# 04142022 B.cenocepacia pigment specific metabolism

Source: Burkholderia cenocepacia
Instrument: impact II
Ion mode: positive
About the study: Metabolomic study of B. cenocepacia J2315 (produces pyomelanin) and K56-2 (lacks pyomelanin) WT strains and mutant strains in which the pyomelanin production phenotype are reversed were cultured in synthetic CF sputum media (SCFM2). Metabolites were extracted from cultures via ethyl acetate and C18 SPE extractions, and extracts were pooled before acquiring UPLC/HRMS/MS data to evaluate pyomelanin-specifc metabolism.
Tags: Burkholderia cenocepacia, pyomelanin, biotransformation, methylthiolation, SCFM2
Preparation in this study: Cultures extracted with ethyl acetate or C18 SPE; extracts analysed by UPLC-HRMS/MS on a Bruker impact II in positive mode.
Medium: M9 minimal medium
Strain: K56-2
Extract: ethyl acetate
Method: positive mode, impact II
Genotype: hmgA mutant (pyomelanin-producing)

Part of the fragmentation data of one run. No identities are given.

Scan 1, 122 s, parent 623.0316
623.0320=100
540.0069=75
477.9891=39
393.9703=38
455.9859=29
475.9936=27
331.9520=24
558.0200=24
413.9779=23
415.9720=21
351.9602=20
289.9442=14
269.9378=12
291.9385=11
290.9273=11
333.9510=10
287.9465=8
125.9909=8

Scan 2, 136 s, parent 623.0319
623.0323=100
540.0062=66
477.9897=35
393.9706=30
455.9867=29
475.9942=24
558.0165=21
331.9535=21
413.9771=21
351.9619=19
415.9723=16
289.9437=15
269.9379=13
290.9257=11
373.9650=10
541.0074=10
125.9913=9
329.9568=8

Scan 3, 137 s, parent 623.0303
623.0311=100
540.0080=79
477.9907=44
475.9968=37
393.9716=36
558.0168=30
331.9537=29
455.9875=28
415.9713=21
289.9438=21
413.9790=21
351.9621=20
269.9366=14
291.9397=13
541.0093=12
290.9279=12
311.9506=11
457.9836=11

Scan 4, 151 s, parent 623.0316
623.0315=100
540.0052=66
477.9910=39
393.9712=35
558.0167=29
331.9537=27
475.9940=26
413.9765=20
455.9861=18
415.9723=17
351.9597=15
287.9468=11
289.9421=11
269.9358=11
541.0090=10
353.9525=10
290.9277=9
457.9835=9

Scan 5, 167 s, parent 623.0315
623.0310=100
540.0061=63
477.9878=27
393.9695=26
455.9857=22
558.0162=20
413.9766=20
289.9430=18
331.9532=18
125.9905=14
475.9956=14
351.9588=14

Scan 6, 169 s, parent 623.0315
623.0312=100
540.0067=83
477.9891=49
393.9720=40
475.9930=38
415.9736=29
455.9870=28
558.0172=27
331.9547=23
413.9767=22
351.9619=22
290.9283=18
289.9436=17

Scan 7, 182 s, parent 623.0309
623.0326=100
540.0052=92
393.9703=36
477.9909=34
455.9857=31
558.0176=31
331.9530=30
475.9928=26
413.9760=21
351.9638=21
415.9723=19
289.9431=17
125.9915=15

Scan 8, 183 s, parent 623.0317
623.0313=100
540.0056=70
393.9707=32
477.9877=30
558.0162=28
475.9945=26
331.9545=25
413.9756=24
455.9868=23
289.9445=16
415.9722=15

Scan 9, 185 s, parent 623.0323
623.0322=100
540.0043=76
393.9712=46
477.9888=42
558.0168=36
331.9533=34
455.9886=31
475.9936=28
413.9769=26
289.9409=25
415.9704=22
351.9593=18
125.9907=15

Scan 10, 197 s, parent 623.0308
623.0325=100
540.0059=74
477.9892=46
475.9951=44
393.9705=33
331.9541=31
413.9753=28
455.9877=24
558.0162=24
351.9609=19
289.9433=16
125.9913=14
269.9359=14
290.9266=13

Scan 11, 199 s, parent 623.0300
623.0321=100
540.0079=83
393.9703=41
477.9893=34
475.9918=31
558.0173=27
415.9708=24
413.9786=23
455.9862=22
331.9528=21
289.9453=20
351.9582=17
269.9363=13

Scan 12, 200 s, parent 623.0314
623.0329=100
540.0053=78
477.9888=42
393.9720=39
475.9928=33
413.9777=28
455.9867=25
558.0152=25
331.9536=22
351.9583=20
415.9742=16

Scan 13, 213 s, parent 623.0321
623.0328=100
540.0068=60
393.9687=32
477.9888=32
331.9526=21
558.0154=20
475.9934=20
455.9872=19
415.9730=17
413.9764=16
289.9437=14
351.9584=13

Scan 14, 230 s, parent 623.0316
623.0316=100
540.0063=69
477.9891=42
393.9702=34
558.0171=30
455.9876=26
475.9937=25
413.9775=25
331.9537=24
351.9599=21
289.9427=14
415.9711=12
125.9913=11
311.9448=9
269.9356=9
373.9628=8

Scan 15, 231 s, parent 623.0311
623.0305=100
540.0059=75
393.9708=38
477.9899=36
475.9930=33
558.0168=31
455.9886=27
331.9548=26
413.9761=18
351.9580=16
125.9912=14
415.9731=14
289.9438=12
269.9369=12
287.9473=9

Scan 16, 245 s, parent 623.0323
623.0328=100
540.0071=76
477.9893=36
393.9714=35
558.0187=31
475.9941=30
455.9886=30
413.9775=24
331.9546=20
351.9609=15
415.9713=13
289.9431=12
269.9385=11
290.9297=11
287.9472=10
125.9909=9
349.9666=8
333.9476=8

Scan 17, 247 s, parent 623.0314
623.0334=100
540.0068=75
477.9910=38
393.9707=36
475.9954=32
455.9864=25
558.0184=25
331.9550=24
415.9717=21
413.9779=20
289.9434=17
351.9588=15
269.9381=14
125.9907=13
457.9826=9

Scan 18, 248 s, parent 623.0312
623.0312=100
540.0059=77
477.9885=44
558.0153=39
393.9716=34
475.9939=29
413.9780=29
455.9867=27
331.9549=23
415.9728=21
351.9608=17
289.9416=15
125.9915=12
541.0070=12
333.9486=9
329.9572=8

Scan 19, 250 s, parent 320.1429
320.1430=100
261.0977=35
123.0661=32
291.1454=32
230.1164=22
245.1034=22
275.1128=21
257.1041=10
229.1080=7
262.1018=6
258.1104=6
231.1185=5
233.1024=5

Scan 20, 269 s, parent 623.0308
623.0302=100
540.0059=68
477.9888=40
393.9695=36
455.9865=24
475.9941=22
558.0173=21
331.9538=19
413.9773=18
415.9739=16
289.9431=14
125.9913=14
351.9588=13
291.9386=10
269.9348=9
290.9266=8

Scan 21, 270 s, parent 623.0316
623.0318=100
540.0062=83
477.9881=46
393.9719=36
475.9925=36
558.0171=32
455.9859=31
331.9536=27
413.9751=25
351.9619=20
415.9705=20
290.9278=19
289.9437=16
329.9566=13
353.9519=12
269.9352=11
311.9478=10

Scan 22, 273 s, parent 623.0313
623.0314=100
540.0061=81
477.9868=38
393.9708=38
475.9923=28
558.0173=25
331.9536=24
455.9878=22
413.9775=21
415.9725=20
351.9592=20
289.9436=14
125.9912=12
269.9357=11

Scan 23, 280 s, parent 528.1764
291.1453=100
528.1769=74
238.0384=46
123.0661=21
292.1458=14
220.0279=12
174.0395=11
191.0399=8
175.0462=7
130.0662=6
223.0132=5

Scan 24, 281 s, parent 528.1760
291.1454=100
528.1770=77
238.0381=46
174.0402=17
292.1484=17
123.0667=16
220.0269=10
175.0472=7
176.0544=6
223.0159=5
130.0684=5

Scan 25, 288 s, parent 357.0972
136.0614=100
137.0606=14
222.0428=12
130.0689=5

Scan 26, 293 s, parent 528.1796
291.1451=100
528.1805=84
238.0377=42
123.0664=20
292.1485=15
174.0400=12
220.0267=11
223.0145=7
175.0466=7
191.0422=5
261.0984=4
181.0863=4
176.0553=4
221.0340=4
526.1644=4
230.1148=3
177.0307=3
190.0339=3

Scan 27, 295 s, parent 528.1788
291.1454=100
528.1791=86
238.0373=39
123.0665=17
292.1482=16
174.0390=10
220.0275=10
175.0478=6
261.0976=6
191.0419=5
177.0314=5
176.0548=4
223.0142=4
275.1147=4
190.0346=4
181.0849=4
276.1198=3
245.1034=3

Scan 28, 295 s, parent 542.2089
542.2079=100
291.1449=27
467.1688=13
333.1457=13
162.0488=11
449.1593=10
191.0464=10
123.0664=7
292.1485=5

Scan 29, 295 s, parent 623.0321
623.0308=100
540.0056=74
393.9698=49
475.9944=39
477.9900=36
413.9774=30
331.9534=28
558.0170=28
455.9890=24
415.9723=22
351.9605=18
289.9447=15
269.9369=14
125.9909=13
333.9518=12
329.9583=10

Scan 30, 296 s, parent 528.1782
291.1449=100
528.1784=87
238.0376=39
123.0669=18
292.1483=12
174.0396=12
220.0275=10
223.0136=5
275.1155=5
175.0472=5
261.0985=4
221.0352=4
181.0854=4
245.1022=3
130.0666=3
526.1627=3
276.1200=3
176.0537=3

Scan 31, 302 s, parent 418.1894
418.1893=100
232.1002=72
416.1739=14
181.0856=11
359.1429=8
373.1599=6
327.1540=5
389.1907=5
386.1279=5
328.1616=5
388.1401=4
233.1017=4
221.1118=4
355.1470=4
169.0887=4
343.1512=4
370.1326=4
356.1526=4

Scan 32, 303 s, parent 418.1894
418.1893=100
232.1001=82
181.0853=15
416.1750=13
359.1439=8
389.1925=6
373.1603=6
388.1431=6
250.1105=5
402.1581=5
221.1128=5
169.0900=5
343.1494=5
233.1030=5
327.1554=4
386.1272=4
360.1493=4
328.1614=4

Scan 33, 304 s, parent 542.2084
542.2085=100
291.1445=44
467.1693=21
191.0468=15
449.1588=14
333.1470=14
162.0482=13
420.1624=7
123.0664=7
448.1534=7
177.0310=6
292.1476=6
290.1372=5
305.1560=5
275.1162=4
419.1658=4
318.1266=3
510.1824=3

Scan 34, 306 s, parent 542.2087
542.2087=100
291.1448=41
467.1694=20
162.0482=16
333.1465=16
191.0470=15
449.1592=14
123.0667=8
420.1634=7
292.1473=7
177.0312=6
305.1561=6
448.1536=6
290.1360=6
275.1142=5
419.1653=5
304.1477=4
148.0324=3

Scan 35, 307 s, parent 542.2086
542.2086=100
291.1451=43
467.1700=21
162.0482=17
191.0463=16
333.1466=16
449.1591=14
123.0663=11
420.1652=9
292.1480=8
290.1378=7
177.0307=7
305.1557=6
275.1143=5
448.1522=5
419.1683=4
304.1483=4
318.1275=4

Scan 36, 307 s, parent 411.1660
411.1656=100
225.0771=81
181.0859=15
226.0801=10
353.1234=9
383.1722=7
322.1423=7
215.0920=6
367.1398=5
162.0661=5
395.1343=5
381.1203=5
321.1347=4
365.1255=4
243.0901=4
337.1290=3

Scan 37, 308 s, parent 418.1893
418.1893=100
232.1002=82
181.0856=14
359.1441=9
389.1913=8
328.1614=7
373.1597=7
388.1432=7
250.1107=6
233.1018=6
402.1588=5
221.1123=5
327.1545=5
169.0893=5
343.1494=4
384.1486=3
372.1483=3
374.1644=3

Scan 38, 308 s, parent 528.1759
291.1447=100
528.1755=76
238.0378=46
123.0663=17
292.1482=15
174.0396=13
220.0269=11
175.0480=6
223.0141=6
176.0553=5
191.0424=4
221.0348=4
275.1125=4
261.0982=4
181.0855=3
190.0343=3
240.0328=3
130.0665=3

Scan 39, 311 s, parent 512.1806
291.1451=100
512.1796=86
222.0428=33
174.0391=30
123.0662=22
292.1482=18
178.0710=17
130.0670=12
261.0976=10
510.1811=9
245.1033=8
275.1137=7
145.0399=7
193.0452=6
181.0865=5
230.1165=5
175.0472=4

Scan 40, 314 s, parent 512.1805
291.1446=100
512.1805=55
222.0424=33
174.0394=30
123.0663=23
178.0704=21
130.0674=16
292.1487=16
145.0417=7
261.0988=7
275.1133=7
230.1140=6
193.0448=6
245.1038=6
510.1797=6
181.0854=5
258.1110=4
175.0466=3

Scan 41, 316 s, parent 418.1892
418.1902=100
232.1005=72
416.1737=58
386.1284=18
181.0855=15
355.1441=9
359.1446=8
400.1429=8
370.1302=7
233.1018=7
382.1310=6
372.1472=6
402.1570=6
328.1649=6
248.0957=5
389.1897=5
388.1430=5
387.1286=5

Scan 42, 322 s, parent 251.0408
222.0430=100
130.0675=79
174.0396=43
145.0412=17
178.0699=16
177.0628=12
116.0423=11
178.0210=9
224.0394=8
193.0445=7
131.0740=7
175.0457=7
162.0394=7
101.0236=6
117.0464=5
158.0450=5

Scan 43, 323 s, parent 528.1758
291.1448=100
528.1754=79
238.0376=48
292.1468=18
123.0663=15
174.0389=13
526.1625=11
220.0271=9
175.0464=8
181.0852=5
176.0542=4

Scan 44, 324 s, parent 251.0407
222.0427=100
130.0670=84
174.0391=48
145.0411=23
116.0424=16
178.0707=14
178.0222=12
177.0630=12
224.0387=11
162.0389=9
193.0444=9
101.0238=8
131.0751=7
162.9985=4

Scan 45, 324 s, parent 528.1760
291.1442=100
528.1753=78
238.0374=39
526.1591=20
123.0661=15
292.1494=12
174.0395=12
220.0275=12
261.0963=6
175.0474=5

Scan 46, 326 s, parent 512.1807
291.1449=100
512.1804=58
222.0427=34
174.0396=28
510.1821=24
123.0664=24
178.0707=19
292.1472=16
130.0670=14
261.0979=9
145.0411=7
275.1138=7
193.0448=7
230.1158=6
245.1027=6
181.0849=5
449.1576=5
175.0479=4

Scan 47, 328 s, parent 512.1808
291.1451=100
512.1804=61
222.0426=35
174.0391=29
123.0662=28
178.0708=22
510.1798=20
130.0673=18
292.1481=17
261.0981=9
145.0409=7
275.1136=7
193.0447=6
181.0858=6
245.1026=5
230.1161=5
276.1197=4
175.0481=3

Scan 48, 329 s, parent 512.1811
291.1448=100
512.1802=82
222.0427=27
174.0392=24
123.0659=19
510.1783=16
178.0707=16
292.1484=14
130.0668=12
261.0994=7
145.0414=7
275.1142=7
193.0443=5
245.1027=5
181.0856=5
276.1204=3
230.1167=3
258.1111=3

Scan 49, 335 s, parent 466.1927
291.1450=100
466.1925=45
464.1768=30
123.0661=27
278.0877=23
292.1484=17
261.0984=12
181.0849=11
176.0556=11
245.1029=8
230.1163=7
275.1147=6
258.1094=4
276.1221=4
132.0836=4
341.1710=4
279.0902=3
130.0676=3

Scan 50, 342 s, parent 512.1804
291.1450=100
512.1805=63
222.0432=33
174.0395=31
123.0662=28
178.0708=19
130.0677=16
510.1780=16
292.1476=15
145.0410=9
261.0990=8
275.1142=7
230.1162=7
181.0847=6
245.1046=6
193.0448=6
258.1116=4
276.1192=3

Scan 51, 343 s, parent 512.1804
291.1454=100
512.1808=59
222.0433=30
174.0396=28
123.0667=26
178.0710=18
510.1750=18
292.1489=16
130.0675=12
261.0983=7
275.1142=7
145.0415=6
181.0860=6
245.1033=6
230.1172=6
193.0449=5
276.1219=4
175.0464=4

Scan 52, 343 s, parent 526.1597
526.1597=100
181.0857=14
449.1606=12
322.0610=10
291.1449=9
511.1356=8
449.1052=7
463.1214=5
508.1487=5
399.1769=5
478.1016=4
420.1602=4
420.1071=4
325.0483=4

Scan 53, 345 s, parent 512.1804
291.1456=100
512.1813=77
222.0428=29
510.1736=24
123.0666=24
174.0392=22
178.0710=19
292.1489=14
130.0671=12
181.0858=7
261.0985=7
275.1150=6
145.0415=5
193.0438=5
245.1040=5
230.1162=5
258.1108=4
276.1218=3

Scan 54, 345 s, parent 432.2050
232.1005=100
432.2051=59
181.0858=13
233.1034=6
169.0906=5
231.0975=3
400.1805=2
341.1660=2
182.0905=2

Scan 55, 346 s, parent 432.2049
232.1001=100
432.2049=52
181.0853=16
233.1022=7
169.0890=4
231.0974=2
400.1814=2
341.1674=2
182.0892=2
402.1603=1

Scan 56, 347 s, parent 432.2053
232.1002=100
432.2053=57
181.0858=15
233.1022=8
169.0892=5
231.0961=3
182.0894=2

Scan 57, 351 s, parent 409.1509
409.1506=100
379.1036=26
393.1195=22
363.1084=13
348.1212=10
375.1078=9
380.1071=8
241.0710=7
351.1117=7
394.1230=5
365.1231=5
347.1151=3
242.0795=3

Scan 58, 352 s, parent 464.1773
464.1768=100
278.0880=56
181.0856=17
435.1791=12
341.1703=9
405.1324=8
419.1476=7
267.1005=6
279.0902=5
215.0776=3
420.1529=3
232.0966=3
401.1373=2
370.1687=2
263.0648=2
434.1310=2
446.1671=2
436.1825=2

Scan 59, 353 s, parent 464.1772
464.1765=100
278.0878=85
181.0855=26
435.1790=18
341.1699=14
405.1320=14
419.1473=11
267.1000=10
279.0902=7
420.1538=5
215.0770=5
232.0968=4
370.1682=4
401.1379=3
263.0645=3
434.1298=3
446.1661=3
436.1818=3

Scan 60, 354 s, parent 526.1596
526.1595=100
449.1578=33
462.1630=19
290.1368=10
291.1446=8
406.1453=8
374.1736=8
435.1458=8
450.1624=7
181.0856=7
420.1605=6
478.1576=6
402.1617=6
403.1665=5
259.1181=5
322.0597=5
460.1469=4
419.1088=4
